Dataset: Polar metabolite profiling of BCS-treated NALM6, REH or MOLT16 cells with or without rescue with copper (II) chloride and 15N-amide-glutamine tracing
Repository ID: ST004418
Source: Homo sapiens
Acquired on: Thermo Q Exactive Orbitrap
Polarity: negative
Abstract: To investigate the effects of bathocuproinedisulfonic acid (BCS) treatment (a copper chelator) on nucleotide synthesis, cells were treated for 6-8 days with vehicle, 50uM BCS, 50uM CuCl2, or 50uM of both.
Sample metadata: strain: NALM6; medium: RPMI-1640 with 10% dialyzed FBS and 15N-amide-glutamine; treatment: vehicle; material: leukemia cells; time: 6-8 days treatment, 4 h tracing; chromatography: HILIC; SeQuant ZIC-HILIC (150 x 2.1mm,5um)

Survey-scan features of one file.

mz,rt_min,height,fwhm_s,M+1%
259.023,10.78,2.8e5,8,-
198.987,10.78,2.7e5,6,-
375.038,10.78,2.6e5,3,-
247.027,10.78,2.6e5,6,-
360.026,10.78,2.6e5,4,-
393.048,10.78,2.6e5,6,-
141.021,10.78,2.4e5,9,-
190.037,10.78,2.4e5,14,-
409.099,10.78,2.2e5,7,21
283.265,10.78,2.1e5,14,-
426.023,10.78,2.1e5,8,-
177.030,10.78,2.0e5,11,-
365.054,10.78,2.0e5,6,-
366.068,10.78,1.9e5,11,-
288.997,10.78,1.9e5,6,-
242.177,10.78,1.8e5,12,-
115.078,10.78,1.5e5,12,-
293.052,10.78,1.4e5,9,-
129.057,10.78,1.4e5,11,-
410.988,10.78,1.3e5,12,-
379.966,10.78,1.2e5,6,-
407.010,10.83,1.2e5,11,-
174.018,10.83,1.3e6,6,-
127.005,10.83,8.8e5,5,-
396.032,10.85,3.8e5,6,32
350.026,10.85,3.7e5,11,-
378.021,10.85,3.3e5,11,-
305.033,10.85,2.6e5,9,-
359.007,10.85,2.1e5,8,-
334.031,10.85,1.9e5,8,20
315.017,10.85,1.9e5,8,-
453.090,10.85,1.8e5,14,-
480.983,10.85,1.6e5,9,-
422.040,10.85,1.6e5,8,-
481.980,10.85,1.5e5,12,-
308.992,10.85,1.5e5,8,-
321.028,10.85,1.3e5,14,-
406.044,10.85,1.3e5,15,-
275.022,10.86,2.1e6,3,9
363.002,10.86,1.9e6,6,13
365.037,10.86,1.1e6,6,13
383.048,10.86,1.1e6,8,-
318.016,10.86,7.5e5,9,-
71.014,10.86,7.4e5,12,-
348.027,10.86,6.9e5,7,-
192.024,10.86,6.9e5,8,20
110.026,10.86,6.3e5,12,-
307.031,10.86,6.0e5,3,8
148.035,10.86,5.7e5,8,-
274.026,10.86,5.5e5,5,-
369.032,10.86,5.1e5,3,16
164.029,10.86,5.0e5,8,-
362.006,10.86,4.9e5,9,-
78.959,10.86,4.4e5,8,-
161.011,10.86,4.1e5,8,-
309.047,10.86,3.0e5,3,-
112.014,10.86,2.8e5,9,-
236.042,10.86,2.5e5,3,-
381.032,10.86,2.0e5,3,-
210.035,10.86,1.9e5,6,-
387.043,10.86,1.8e5,8,-
385.027,10.86,1.7e5,4,-
288.997,10.86,1.7e5,4,-
237.026,10.86,1.6e5,3,-
193.036,10.86,1.5e5,6,-
345.058,10.86,1.4e5,8,-
351.022,10.86,1.3e5,8,-
192.053,10.88,7.1e5,6,-
168.992,10.88,4.7e5,6,-
465.089,10.88,3.0e5,8,18
321.047,10.88,2.8e5,10,16
341.073,10.88,1.9e5,15,-
273.073,10.88,1.9e5,9,-
435.079,10.88,1.5e5,11,-
159.012,10.88,1.3e5,5,-
257.982,10.91,1.7e6,3,13
152.990,10.91,6.8e5,14,-
172.959,10.91,4.0e5,9,-
307.031,10.91,3.8e5,3,-
309.047,10.91,3.0e5,3,-
138.987,10.91,2.5e5,6,-
350.976,10.91,1.9e5,4,-
244.060,10.91,1.3e5,5,-
170.995,10.93,1.3e6,9,-
407.028,10.96,1.9e6,9,-
392.016,10.96,8.2e5,3,-
406.032,10.96,4.8e5,3,-
389.018,10.96,3.2e5,4,17
219.176,10.98,1.9e5,5,-
220.148,10.98,1.3e5,3,-
100.041,11.03,1.1e6,9,-
109.042,11.03,1.7e5,14,-
93.035,11.03,1.6e5,9,-
99.057,11.03,1.5e5,7,-
535.038,11.05,1.4e5,5,-
137.035,11.06,2.5e6,6,-
456.994,11.06,2.4e6,3,15
96.970,11.06,2.3e6,9,-
437.019,11.06,2.1e6,3,14
407.028,11.06,1.9e6,3,12
